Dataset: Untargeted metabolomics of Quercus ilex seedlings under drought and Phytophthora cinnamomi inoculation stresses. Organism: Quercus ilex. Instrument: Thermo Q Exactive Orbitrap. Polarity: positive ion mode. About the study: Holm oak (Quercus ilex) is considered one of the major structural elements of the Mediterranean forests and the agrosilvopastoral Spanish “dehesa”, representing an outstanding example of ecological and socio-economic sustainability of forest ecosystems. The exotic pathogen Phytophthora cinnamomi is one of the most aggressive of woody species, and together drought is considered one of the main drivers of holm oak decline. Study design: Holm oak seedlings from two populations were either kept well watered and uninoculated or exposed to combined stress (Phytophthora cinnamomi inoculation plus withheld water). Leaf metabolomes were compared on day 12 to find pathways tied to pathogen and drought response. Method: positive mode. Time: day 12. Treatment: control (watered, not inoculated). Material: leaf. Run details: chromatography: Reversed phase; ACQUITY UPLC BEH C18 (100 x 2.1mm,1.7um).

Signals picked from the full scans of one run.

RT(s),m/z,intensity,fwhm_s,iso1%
596,467.3486,1.0e6,2,-
596,335.2187,1.3e6,3,-
596,449.2867,1.1e6,3,-
597,322.2712,4.2e6,4,-
597,493.3126,1.3e6,2,-
597,282.2788,1.0e6,5,-
599,324.2528,8.9e6,2,-
599,107.0489,5.7e6,3,-
599,195.1015,2.9e6,3,-
600,325.1621,3.1e6,2,-
600,499.3751,2.7e6,3,-
600,397.2918,6.1e6,3,27
600,320.2555,5.7e6,4,19
600,591.2707,4.8e6,6,45
600,104.1068,4.8e6,3,-
600,278.6388,4.4e6,3,-
600,485.2866,1.3e6,5,30
600,331.2238,1.3e6,3,-
601,518.3233,8.2e6,3,28
601,540.3052,4.9e6,3,25
601,694.3999,3.9e6,5,-
601,249.1821,1.5e6,5,-
601,515.3204,1.0e6,2,-
601,861.4956,9.9e5,3,-
602,281.2472,5.5e6,3,-
602,299.2577,2.4e6,2,-
602,363.2864,2.3e6,3,-
602,725.3649,1.6e6,3,-
602,489.3544,1.5e6,3,-
602,319.2240,1.3e6,9,-
602,535.2869,1.2e6,5,40
603,140.0680,2.0e6,47,-
603,307.2604,1.8e6,3,-
604,332.2554,1.3e6,5,-
604,228.2319,1.0e6,2,-
604,274.2137,2.9e6,7,18
604,252.2318,1.3e6,6,-
605,497.3103,5.5e6,6,-
605,335.2575,4.0e6,3,21
605,599.2730,3.5e6,3,-
605,261.2210,3.0e6,4,-
605,605.2901,2.4e6,3,-
605,307.2240,1.2e6,5,-
606,532.3474,9.7e6,3,28
606,363.2864,8.3e6,3,-
606,553.2766,5.2e6,3,30
606,262.2138,2.4e6,3,-
606,240.2318,2.0e6,2,-
607,540.3060,5.6e6,3,31
607,312.3620,4.8e6,3,23
607,278.6389,4.7e6,3,-
607,483.3803,2.6e6,3,-
608,476.2765,2.8e6,2,-
608,333.2758,1.1e6,3,-
609,277.2157,1.4e6,4,-
610,331.2239,1.8e6,7,-
611,532.3474,9.5e6,3,27
611,701.3709,7.5e6,3,36
611,553.2766,4.1e6,3,-
611,261.2210,3.2e6,5,-
611,359.1717,3.1e6,3,-
611,305.2464,3.0e6,4,25
611,605.2902,2.5e6,5,-
611,473.3620,2.0e6,3,-
611,335.2573,1.9e6,3,-
611,355.2838,1.7e6,3,-
611,455.3513,1.4e6,3,-
612,270.3151,3.3e6,3,-
612,463.2658,5.6e6,6,32
612,323.2552,4.9e6,4,19
612,283.2628,1.9e6,4,-
613,430.3884,3.3e6,3,-
613,739.3806,2.1e6,3,-
613,923.4598,1.3e6,5,60
614,381.2757,3.0e6,2,-
614,447.2712,1.1e6,3,-
615,352.2454,8.0e6,3,-
615,362.1996,2.5e6,5,-
616,316.2033,5.9e6,5,19
616,701.3710,5.9e6,3,-
616,395.0619,2.4e6,3,-
616,262.2138,2.0e6,3,-
616,104.1068,1.6e6,3,-
616,240.2317,1.5e6,3,-
616,845.5009,4.0e6,3,45
616,297.2397,2.9e6,5,13
616,369.2758,1.1e6,7,-
617,477.3332,5.4e6,3,31
617,263.1978,1.3e6,5,-
617,365.2656,1.2e6,6,-
617,288.2296,1.1e6,6,-
618,385.2918,8.6e6,5,22
618,497.3594,6.3e6,3,34
618,341.2658,6.2e6,4,21
618,371.1621,2.0e6,11,21
619,429.3180,8.8e6,4,24
619,473.3441,5.4e6,5,28
619,353.2676,3.7e6,3,-
619,517.3703,3.6e6,5,30
619,468.3888,2.0e6,4,27
619,424.3626,1.4e6,4,-
619,380.3365,1.2e6,5,-
619,556.4411,1.0e6,4,-
620,278.1454,3.8e6,2,-
620,561.3965,2.0e6,5,32
620,512.4150,1.7e6,5,31
620,605.4225,1.1e6,6,40
620,356.2855,1.1e6,8,-
620,292.2033,5.9e6,4,19
620,172.1329,5.3e6,3,-
620,237.2210,3.8e6,3,-
620,194.1148,3.2e6,5,-
620,907.4647,2.0e6,7,51
620,462.2183,1.2e6,4,-
620,109.1010,1.1e6,4,-
621,677.3709,9.3e6,3,36
621,347.1716,4.1e6,2,-
621,104.1068,3.7e6,3,-
621,313.2731,1.5e6,3,-
621,542.3211,1.5e6,2,-
621,663.4643,1.1e6,7,-
622,469.3280,5.4e6,4,31
622,333.2395,4.0e6,6,17
622,329.2445,1.2e6,2,-
623,353.2679,4.5e6,4,23
623,325.2344,4.1e6,5,-
623,313.1769,3.5e6,3,-
623,437.2204,2.0e6,5,-
623,277.2133,1.3e6,3,-
623,326.1997,1.2e6,2,-
624,253.2134,4.7e6,2,-
624,367.2813,3.1e6,6,24
624,425.2867,3.1e6,2,-
624,391.2238,2.7e6,2,-
624,370.2946,1.8e6,5,-
624,374.3024,5.0e6,4,23
624,745.4122,3.4e6,4,-
624,278.1453,2.7e6,3,-
624,336.3255,1.3e6,4,-
624,352.3205,1.0e6,3,-
625,376.3180,4.7e6,4,25
625,315.2526,3.7e6,3,-
625,335.2552,3.1e6,8,21
625,275.2577,2.3e6,2,-
625,116.9818,1.0e6,23,-
626,497.3593,9.9e6,4,32
626,385.2918,6.6e6,3,-
626,331.2837,2.6e6,5,-
626,479.3488,1.9e6,6,34
626,703.3863,1.6e6,2,-
626,439.3565,1.3e6,4,-
626,465.2816,1.2e6,4,-
627,429.3179,4.1e6,3,25
627,347.1716,3.3e6,3,-
627,473.3441,2.9e6,3,-
627,517.3702,2.1e6,3,-
627,561.3963,1.5e6,3,-
627,457.3667,1.1e6,4,-
628,357.2030,4.1e6,3,22
628,309.2394,1.6e6,3,-
628,267.2289,1.3e6,4,-
628,425.3769,5.6e6,3,-
629,581.5006,8.7e6,2,40
629,370.2322,6.3e6,2,-
629,245.2259,3.3e6,2,-
629,311.3053,3.0e6,2,-
629,348.2379,2.7e6,2,-
629,325.3205,2.5e6,3,-
629,432.2027,1.8e6,2,-
629,339.3368,1.7e6,3,-
629,580.3961,1.5e6,3,-
629,75.5601,1.5e6,3,-
630,829.5061,9.9e6,3,-
630,311.2550,8.9e6,4,18
630,184.1693,1.2e6,4,-
631,522.3545,5.4e6,2,-
631,575.4118,3.1e6,6,30
631,544.3364,3.0e6,2,-
631,394.3520,2.9e6,5,24
631,377.3253,1.7e6,4,-
631,350.3257,1.6e6,5,-
631,619.4380,1.6e6,6,-
631,351.2497,1.4e6,6,-
631,149.0057,1.1e6,82,-
632,487.3596,8.6e6,6,27
632,531.3859,4.6e6,6,35
632,438.3781,2.6e6,5,-
632,482.4042,2.4e6,5,32
632,526.4304,2.0e6,5,33
632,277.2134,2.0e6,2,-
632,326.2452,1.4e6,9,23
632,570.4564,1.2e6,6,-
632,377.2655,8.5e6,2,-
632,496.3387,4.9e6,3,28
632,349.2706,3.2e6,3,-
632,518.3206,3.0e6,3,-
632,267.6466,2.4e6,3,-
633,399.2410,8.4e6,2,21
633,315.2889,5.9e6,2,-
633,405.2580,4.6e6,3,-
633,501.3543,3.7e6,4,33
633,265.2521,3.7e6,2,-
633,346.3310,2.2e6,2,-
633,615.4223,1.7e6,3,-
633,360.3466,1.5e6,2,-
633,325.2345,1.4e6,3,-
633,383.2634,1.2e6,2,-
633,247.2414,1.2e6,2,-
634,353.2446,7.9e6,3,23
634,439.3563,7.0e6,3,35
634,423.3612,2.9e6,3,35
635,541.3339,8.6e6,2,23
635,337.3068,8.3e6,2,-
635,515.3182,5.9e6,2,-
635,339.2500,1.9e6,3,-
635,441.2817,1.3e6,5,-
636,317.1783,9.7e6,2,-
636,104.1068,6.8e6,3,-
636,323.1952,5.8e6,2,-
636,522.3546,3.6e6,5,-
636,544.3366,2.4e6,3,-
638,497.3593,2.8e6,5,32
638,322.2712,2.1e6,3,-
639,439.3563,5.3e6,3,33
639,328.2606,4.8e6,4,20
639,479.3488,4.4e6,7,35
639,306.2786,1.3e6,4,-
639,457.3664,1.0e6,6,-
639,340.2154,4.7e6,2,-
639,207.1740,4.0e6,3,-
639,294.2190,3.4e6,5,22
639,473.3596,1.6e6,2,-
639,191.1791,1.5e6,3,-
639,217.1947,1.3e6,3,-
639,747.4280,1.2e6,4,36
641,423.3615,8.3e6,3,34
641,543.3349,7.5e6,3,38
641,549.3521,2.0e6,3,-
641,497.3386,1.7e6,4,37
642,325.2709,4.7e6,5,18
643,413.3230,9.8e6,5,25
643,457.3492,7.4e6,5,23
643,501.3752,3.7e6,5,26
643,408.3675,1.7e6,2,-
643,545.4012,1.6e6,5,-
643,452.3936,1.3e6,3,-
643,496.4199,1.1e6,4,-
643,589.4276,1.1e6,5,-
643,505.2530,1.5e6,4,-
643,353.3015,1.2e6,3,-
643,303.2313,1.1e6,4,-
644,265.2521,7.0e6,3,-
644,301.2522,4.8e6,5,-
644,327.3361,3.9e6,2,-
644,350.2532,3.6e6,3,-
644,440.2353,3.5e6,2,-
644,434.2183,3.2e6,3,-
644,341.3524,3.2e6,3,-
644,76.0640,2.6e6,3,-
644,361.2340,2.1e6,3,-
644,249.1849,1.3e6,3,-
645,582.4120,2.1e6,3,36
645,356.2790,1.9e6,3,-
646,485.3594,2.2e6,4,-
647,466.5338,1.8e6,3,-
647,495.3800,1.6e6,3,-
647,369.2397,1.4e6,2,-
647,270.2787,7.1e6,2,-
649,319.1940,1.6e6,2,-
649,325.2111,1.3e6,2,-
651,330.2762,3.7e6,3,-
651,369.2970,3.5e6,3,-
651,325.2708,3.2e6,3,-
651,395.2553,1.3e6,2,-
651,365.3020,1.3e6,3,-
652,483.3804,2.0e6,5,30
653,829.5061,1.4e6,3,-
654,505.2532,1.4e6,4,20
654,318.2763,2.8e6,3,-
654,305.2447,1.2e6,5,-
655,495.3801,3.1e6,3,-
657,367.2812,1.1e6,4,-
658,508.5809,1.4e6,3,47
658,503.3699,1.5e6,4,-
659,350.3024,2.6e6,2,-
659,481.3491,2.5e6,3,-
659,437.3230,2.2e6,3,-
659,625.5868,2.1e6,3,-
659,525.3752,1.6e6,2,-
659,116.9899,1.0e6,39,-
661,306.2763,4.3e6,3,19
661,284.2943,1.8e6,3,-
662,353.2357,2.1e6,2,-
662,321.2096,1.6e6,2,-
663,429.2395,5.0e6,2,23
663,450.3571,2.5e6,2,-
663,332.2919,1.8e6,3,-
664,371.3149,2.2e6,2,-
665,185.0417,3.4e6,251,-
665,536.6120,1.8e6,4,39
666,381.2970,6.2e6,4,23
666,116.9816,1.1e6,20,-
667,481.2834,2.2e6,2,-
671,679.5475,5.5e6,2,43
673,149.0057,1.4e6,47,-
673,116.9817,1.1e6,34,-
674,116.9901,1.0e6,14,-
676,334.3073,1.0e6,3,-
677,355.2515,2.1e6,2,-
679,419.3149,3.8e6,8,27
679,457.2706,2.7e6,8,35
679,478.3884,1.1e6,8,32
680,360.3231,3.4e6,3,-
683,455.3125,2.6e6,7,28
683,533.2845,1.2e6,5,-
687,116.9901,1.2e6,14,-
691,217.0679,1.5e6,138,-
692,603.5427,2.1e6,2,-
694,469.3281,8.7e6,3,33
694,447.3449,1.7e6,5,32
696,116.9903,1.2e6,9,-
697,116.9817,1.3e6,23,-
698,441.3331,3.1e6,3,-
698,188.0607,1.2e6,136,-
709,631.5739,8.9e6,4,38
709,173.9846,2.0e6,59,-
712,498.9004,1.3e6,116,-
718,116.9900,1.3e6,21,-
718,116.9900,1.1e6,11,-
720,362.9258,2.8e6,114,-
721,430.9131,2.0e6,102,-
722,116.9822,1.5e6,12,-
722,201.1004,1.1e6,19,-
722,201.1011,9.9e5,39,-
723,961.8028,5.4e6,3,62
723,569.3804,6.1e6,3,37
725,685.4347,7.1e6,3,47
725,492.4403,2.7e6,3,29
725,722.5265,2.0e6,3,-
727,929.8243,2.3e6,4,64
731,560.8708,1.2e6,115,-
736,149.0057,1.7e6,69,-
736,116.9814,1.4e6,27,-
737,116.9900,1.3e6,14,-
738,116.9822,1.5e6,12,-
739,201.1009,1.3e6,20,-
740,492.8835,1.8e6,118,-
742,116.9901,1.2e6,19,-
747,201.1004,1.1e6,26,-
747,173.0781,5.6e6,148,-
747,158.1537,2.0e6,148,-
749,116.1432,2.4e6,137,-
750,133.0023,3.0e6,138,-
750,116.9820,1.8e6,26,-
751,149.0061,1.9e6,19,-
751,88.0755,1.5e6,197,-
752,211.1301,1.6e6,128,-
752,255.1561,1.0e6,143,-
754,184.9731,5.7e6,124,-
754,356.9089,3.8e6,121,-
754,122.0962,2.5e6,135,-
754,204.9568,1.4e6,119,-
755,102.1275,9.5e6,139,-
755,88.1119,7.8e6,138,-
755,338.2318,1.4e6,94,-
757,155.1039,1.0e6,103,-
757,169.0831,1.1e6,96,-
758,202.1799,4.3e6,126,13
759,168.9955,2.0e6,83,-
759,362.8747,1.6e6,100,-
759,201.1005,1.2e6,15,-
760,163.0128,2.5e6,132,-
760,130.1588,1.9e6,143,-
760,217.1042,1.3e6,148,-
761,288.9217,8.8e6,121,-
761,262.9066,1.6e6,59,-
761,197.0782,1.5e6,126,-
761,201.1193,1.2e6,110,-
761,430.8621,1.2e6,96,-
762,174.0608,1.8e6,80,-
762,340.8929,1.4e6,78,-
763,548.5030,9.5e6,4,34
763,424.8961,2.6e6,119,-
763,475.4138,2.2e6,4,-
763,576.5343,1.4e6,5,-
763,562.5192,1.3e6,3,-
763,590.5497,1.2e6,3,-
763,615.4288,1.2e6,4,-
763,107.0490,1.0e6,4,-
764,294.9385,5.0e6,122,-
764,151.0449,4.0e6,101,16
764,368.8917,1.2e6,75,-
764,560.5029,1.1e6,4,-
764,436.8790,9.9e5,74,-
764,133.0291,1.0e6,34,-
764,272.9441,9.9e5,132,-
766,161.0292,4.9e6,96,-
767,232.9171,2.6e6,94,-
768,137.0657,3.5e6,88,-
768,167.0581,4.8e6,96,-
